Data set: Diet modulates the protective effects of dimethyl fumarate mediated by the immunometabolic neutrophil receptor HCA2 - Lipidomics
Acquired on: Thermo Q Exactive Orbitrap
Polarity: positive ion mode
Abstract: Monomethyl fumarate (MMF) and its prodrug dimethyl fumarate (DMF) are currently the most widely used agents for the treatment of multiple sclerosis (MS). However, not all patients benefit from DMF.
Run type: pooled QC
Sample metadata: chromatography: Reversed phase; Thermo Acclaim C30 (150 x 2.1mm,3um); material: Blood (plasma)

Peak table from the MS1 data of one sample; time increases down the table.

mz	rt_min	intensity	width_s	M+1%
980.681	7.76	5.0e5	22	77
554.512	7.76	5.0e5	11	42
572.524	7.76	5.0e5	11	-
1206.320	7.76	3.9e5	12	194
1512.098	7.76	3.4e5	18	117
1168.486	7.76	3.1e5	15	-
1046.525	7.76	2.8e5	8	-
769.477	7.76	2.6e5	19	-
981.514	7.76	2.5e5	9	-
838.495	7.76	2.2e5	26	60
689.492	7.76	1.3e5	12	-
692.522	7.80	4.9e5	16	-
693.526	7.80	3.7e5	14	-
1193.816	7.80	2.0e5	12	-
862.493	7.80	1.2e5	17	-
818.567	7.84	1.9e6	17	57
764.557	7.84	1.1e6	16	52
1688.073	7.84	7.4e5	15	-
1608.096	7.84	3.0e5	21	110
786.599	7.84	2.1e5	68	-
903.495	7.87	4.5e6	10	49
719.568	7.87	3.9e6	12	51
859.531	7.87	2.9e6	12	60
971.483	7.87	1.7e6	12	50
741.551	7.87	1.0e6	12	49
1039.470	7.87	1.0e6	8	53
1740.035	7.87	7.5e5	8	73
1709.055	7.87	5.4e5	10	89
958.665	7.87	4.8e5	22	89
1107.456	7.87	4.8e5	8	57
1637.055	7.87	4.1e5	8	114
1175.445	7.87	3.6e5	12	-
1659.039	7.87	3.5e5	8	-
988.475	7.87	3.5e5	10	-
961.455	7.87	2.7e5	12	-
786.541	7.87	2.6e5	8	-
841.555	7.87	2.0e5	39	-
313.273	7.87	1.5e5	8	-
774.565	7.90	4.6e5	17	54
1764.027	7.90	3.7e5	13	-
718.537	7.93	1.4e6	16	38
1560.094	7.93	9.9e5	11	104
1685.053	7.93	8.7e5	11	107
738.540	7.93	7.1e5	14	54
1087.684	7.93	4.9e5	14	76
936.651	7.93	4.1e5	20	127
715.574	7.93	3.5e5	13	-
714.505	7.93	2.2e5	24	-
573.487	7.93	1.8e5	16	-
1586.109	7.97	4.9e6	12	84
1564.127	7.97	3.2e6	12	93
820.523	7.97	2.3e6	15	47
940.524	7.97	1.6e6	17	61
886.551	7.97	1.5e6	12	41
1610.105	7.97	1.2e6	11	85
1195.329	7.97	1.1e6	12	140
586.436	7.97	1.1e6	10	33
841.616	7.97	9.3e5	15	41
1663.070	7.97	9.2e5	11	83
1641.089	7.97	9.1e5	11	106
1711.071	7.97	8.8e5	12	111
1667.103	7.97	7.9e5	12	85
1538.113	7.97	7.6e5	14	96
997.499	7.97	6.5e5	17	48
1076.500	7.97	5.8e5	20	50
1655.098	7.97	5.5e5	10	-
911.616	7.97	4.9e5	12	46
794.057	7.97	3.9e5	7	-
1207.325	7.97	3.8e5	21	163
954.540	7.97	3.2e5	15	-
1229.320	7.97	3.2e5	11	148
1753.043	7.97	3.2e5	11	-
1258.812	7.97	3.1e5	12	-
1144.486	7.97	3.0e5	17	-
1182.319	7.97	2.8e5	24	147
817.052	7.97	2.7e5	14	-
790.572	7.97	2.5e5	18	-
1065.702	7.97	2.3e5	8	-
866.519	7.97	2.2e5	12	-
608.420	7.97	1.5e5	10	-
799.567	7.97	1.4e5	18	-
986.509	7.97	1.2e5	18	-
902.573	8.01	4.4e6	12	52
907.529	8.01	2.6e6	15	50
878.567	8.01	2.5e6	25	51
929.510	8.01	1.7e6	15	42
885.547	8.01	1.5e6	12	-
805.052	8.01	1.4e6	12	22
889.527	8.01	1.3e6	15	65
862.508	8.01	9.6e5	17	83
1689.088	8.01	8.6e5	12	126
1008.511	8.01	8.0e5	19	63
745.478	8.01	5.7e5	12	65
1617.086	8.01	2.4e5	22	-
782.430	8.01	2.3e5	15	-
1066.479	8.01	2.2e5	15	-
1022.529	8.01	2.2e5	15	-
1014.490	8.01	1.5e5	14	-
790.534	8.06	1.7e6	15	53
764.522	8.06	8.1e5	12	46
1640.073	8.06	4.8e5	17	-
914.638	8.06	3.2e5	28	94
811.600	8.06	2.9e5	12	-
948.487	8.06	2.7e5	12	-
957.514	8.06	2.2e5	12	-
814.571	8.06	2.2e5	10	-
947.556	8.06	2.0e5	16	-
840.621	8.06	1.8e5	16	-
852.558	8.10	2.3e6	12	52
857.517	8.10	1.9e6	12	62
879.495	8.10	1.2e6	12	49
835.531	8.10	9.5e5	10	60
507.401	8.10	6.8e5	12	37
664.527	8.10	4.6e5	20	41
718.582	8.10	3.3e5	7	-
779.605	8.10	2.9e5	14	-
1015.471	8.10	2.7e5	14	44
1662.056	8.10	2.6e5	24	-
777.587	8.10	2.5e5	12	-
556.529	8.10	1.7e5	9	-
1083.459	8.14	1.3e5	9	-
844.584	8.14	1.3e5	15	-
1476.855	8.18	1.0e6	12	79
1498.837	8.18	7.5e5	12	93
1493.881	8.18	5.4e5	10	83
601.518	8.21	3.0e6	12	46
816.550	8.21	1.1e6	16	-
883.530	8.21	1.0e6	12	67
905.513	8.21	7.9e5	10	43
844.508	8.21	6.4e5	10	-
882.599	8.21	6.1e5	17	50
866.490	8.21	4.5e5	12	61
973.501	8.21	3.2e5	10	49
791.603	8.21	2.7e5	10	-
607.390	8.21	2.6e5	10	-
1002.460	8.21	2.0e5	7	-
1109.471	8.21	1.9e5	7	-
934.475	8.21	1.5e5	7	-
389.972	8.21	1.3e5	12	-
829.678	8.21	1.3e5	12	-
1520.816	8.21	1.1e5	10	-
772.407	8.21	1.1e5	10	-
623.503	8.23	2.7e6	12	43
740.559	8.23	2.6e6	17	46
839.553	8.23	1.2e6	12	54
822.525	8.23	4.9e5	24	48
861.545	8.23	4.5e5	12	57
892.626	8.23	2.3e5	24	107
787.602	8.23	1.9e5	10	62
1124.722	8.23	1.8e5	7	64
651.533	8.23	1.2e5	7	-
870.613	8.23	1.2e5	10	168
881.579	8.23	1.1e5	15	-
816.589	8.26	1.1e6	17	57
762.540	8.26	3.8e5	14	-
756.497	8.26	3.4e5	11	-
815.602	8.26	1.9e5	10	-
1118.474	8.26	1.7e5	12	-
1193.804	8.26	1.6e5	8	-
810.526	8.26	1.2e5	7	-
1199.771	8.30	4.9e6	8	79
766.534	8.30	4.3e6	12	51
846.521	8.30	3.3e6	12	48
1215.746	8.30	2.7e6	8	85
740.522	8.30	9.9e5	10	-
834.526	8.30	9.7e5	10	-
914.508	8.30	7.4e5	8	50
794.510	8.30	4.7e5	10	-
982.497	8.30	4.4e5	10	46
836.493	8.30	4.1e5	11	-
714.542	8.30	3.5e5	11	40
1050.485	8.30	3.3e5	8	-
838.569	8.30	2.3e5	10	-
762.504	8.30	2.3e5	8	-
845.672	8.30	1.8e5	8	-
822.599	8.30	1.4e5	10	-
827.598	8.34	1.0e6	18	-
649.518	8.34	6.0e5	8	-
750.564	8.34	3.9e5	11	-
805.619	8.37	3.0e6	14	-
964.521	8.37	1.9e6	23	53
792.549	8.37	1.7e6	28	-
913.524	8.37	1.5e6	26	-
1033.513	8.37	6.7e5	18	-
1100.502	8.37	6.2e5	25	-
1563.115	8.42	3.4e6	13	-
1588.126	8.42	3.3e6	16	103
1610.109	8.42	2.9e6	16	76
829.049	8.42	2.3e6	16	-
766.572	8.42	2.0e6	16	40
1265.320	8.42	1.4e6	11	174
1550.109	8.42	1.1e6	13	-
769.479	8.42	1.1e6	16	32
886.506	8.42	1.0e6	23	74
1207.325	8.42	7.7e5	17	-
861.530	8.42	7.5e5	19	-
1496.114	8.42	6.1e5	14	-
1168.331	8.42	6.0e5	14	165
800.581	8.42	5.3e5	27	38
1548.090	8.42	4.7e5	16	-
